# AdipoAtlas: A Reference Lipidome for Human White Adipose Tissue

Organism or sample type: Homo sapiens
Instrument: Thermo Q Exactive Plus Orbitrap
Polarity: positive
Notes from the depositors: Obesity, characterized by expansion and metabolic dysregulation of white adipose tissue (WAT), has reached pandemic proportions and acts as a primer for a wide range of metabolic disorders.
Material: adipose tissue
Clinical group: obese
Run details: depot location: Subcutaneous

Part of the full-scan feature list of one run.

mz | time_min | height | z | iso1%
1079.773 | 8.50 | 8.8e5 | 1 | 60
627.367 | 8.50 | 6.0e5 | 1 | 30
560.311 | 8.50 | 5.5e5 | 1 | 31
1072.729 | 8.50 | 4.3e5 | 1 | 42
293.182 | 8.50 | 4.1e5 | 2 | 24
632.744 | 8.50 | 2.6e5 | - | -
544.851 | 8.50 | 2.1e5 | - | -
284.177 | 8.51 | 6.8e5 | 2 | 33
158.154 | 8.52 | 7.9e5 | - | -
158.013 | 8.53 | 1.4e6 | - | -
158.973 | 8.55 | 1.3e6 | - | -
166.086 | 8.55 | 4.3e5 | - | -
510.356 | 8.55 | 9.7e5 | 1 | 28
592.470 | 8.55 | 2.4e5 | 1 | 38
165.051 | 8.56 | 2.3e6 | - | -
558.296 | 8.56 | 4.9e5 | 1 | 34
603.059 | 8.56 | 4.3e5 | - | -
528.338 | 8.56 | 3.3e5 | - | -
542.322 | 8.57 | 2.1e6 | 1 | 28
344.279 | 8.58 | 5.8e5 | 1 | 20
342.264 | 8.58 | 3.0e5 | 1 | 26
214.095 | 8.59 | 5.5e5 | - | -
496.357 | 8.59 | 2.3e5 | - | -
1013.654 | 8.61 | 3.6e5 | 1 | 48
276.652 | 8.61 | 3.6e5 | 2 | 27
534.296 | 8.62 | 2.0e6 | 1 | 28
177.055 | 8.62 | 5.1e5 | - | -
176.983 | 8.62 | 5.1e5 | - | -
594.308 | 8.62 | 4.1e5 | 1 | 37
554.393 | 8.62 | 2.5e5 | - | -
515.313 | 8.62 | 2.2e5 | 2 | 80
158.013 | 8.63 | 1.4e6 | - | -
603.393 | 8.64 | 3.8e5 | 3 | 64
158.973 | 8.66 | 1.4e6 | - | -
562.343 | 8.66 | 1.4e6 | 2 | 59
516.306 | 8.67 | 4.1e5 | 1 | 26
158.013 | 8.68 | 1.5e6 | - | -
158.973 | 8.69 | 1.5e6 | - | -
214.084 | 8.69 | 6.7e5 | - | -
482.324 | 8.70 | 1.6e6 | 1 | 27
158.013 | 8.70 | 1.5e6 | - | -
214.085 | 8.70 | 7.1e5 | - | -
158.013 | 8.75 | 1.6e6 | - | -
166.086 | 8.75 | 8.3e5 | 1 | 12
480.345 | 8.76 | 2.7e5 | 1 | 24
158.973 | 8.77 | 1.4e6 | - | -
468.309 | 8.80 | 1.2e6 | 1 | 25
432.244 | 8.80 | 2.9e5 | - | -
214.085 | 8.81 | 5.7e5 | - | -
162.969 | 8.81 | 4.2e5 | - | -
177.055 | 8.82 | 5.4e5 | - | -
154.059 | 8.83 | 9.3e5 | 1 | 6
170.033 | 8.83 | 4.3e5 | - | -
530.281 | 8.84 | 1.1e6 | 1 | 22
199.039 | 8.84 | 9.4e5 | - | -
316.248 | 8.84 | 6.2e5 | 1 | 19
510.392 | 8.85 | 8.2e5 | 1 | 25
535.236 | 8.85 | 2.1e5 | 1 | 30
158.013 | 8.89 | 1.4e6 | - | -
214.085 | 8.89 | 6.3e5 | - | -
618.069 | 8.89 | 3.3e5 | - | -
158.973 | 8.90 | 1.5e6 | - | -
189.073 | 8.90 | 3.5e5 | - | -
508.376 | 8.91 | 2.0e6 | 1 | 32
451.215 | 8.92 | 8.5e5 | 1 | 24
474.291 | 8.92 | 4.4e5 | 1 | 23
617.734 | 8.92 | 3.9e5 | - | -
630.860 | 8.92 | 2.2e5 | 1 | 38
550.351 | 8.93 | 4.0e5 | - | -
199.189 | 8.96 | 9.2e5 | - | -
223.097 | 8.96 | 3.1e5 | - | -
158.973 | 8.98 | 1.4e6 | - | -
162.969 | 8.98 | 4.3e5 | - | -
159.970 | 9.00 | 1.4e6 | - | -
504.343 | 9.00 | 2.2e5 | - | -
223.096 | 9.01 | 2.9e5 | - | -
175.985 | 9.02 | 1.1e6 | - | -
424.933 | 9.02 | 2.2e5 | - | -
214.085 | 9.05 | 7.1e5 | - | -
584.357 | 9.07 | 1.5e6 | 2 | 62
199.039 | 9.07 | 9.1e5 | - | -
212.074 | 9.11 | 1.5e6 | - | -
214.096 | 9.11 | 4.0e5 | - | -
718.549 | 9.12 | 9.9e5 | 1 | 40
162.969 | 9.12 | 3.7e5 | - | -
158.973 | 9.15 | 1.4e6 | - | -
223.096 | 9.15 | 3.4e5 | - | -
159.970 | 9.16 | 1.5e6 | - | -
288.217 | 9.19 | 5.2e5 | 1 | 15
632.409 | 9.21 | 2.2e5 | - | -
159.970 | 9.23 | 1.4e6 | - | -
199.189 | 9.26 | 8.9e5 | - | -
199.039 | 9.26 | 8.1e5 | - | -
301.285 | 9.26 | 5.6e5 | 1 | 23
476.270 | 9.26 | 2.2e5 | 1 | 21
572.866 | 9.27 | 3.0e5 | - | -
162.969 | 9.28 | 4.3e5 | - | -
574.307 | 9.30 | 9.5e5 | 1 | 27
159.970 | 9.31 | 1.3e6 | - | -
158.973 | 9.34 | 1.4e6 | - | -
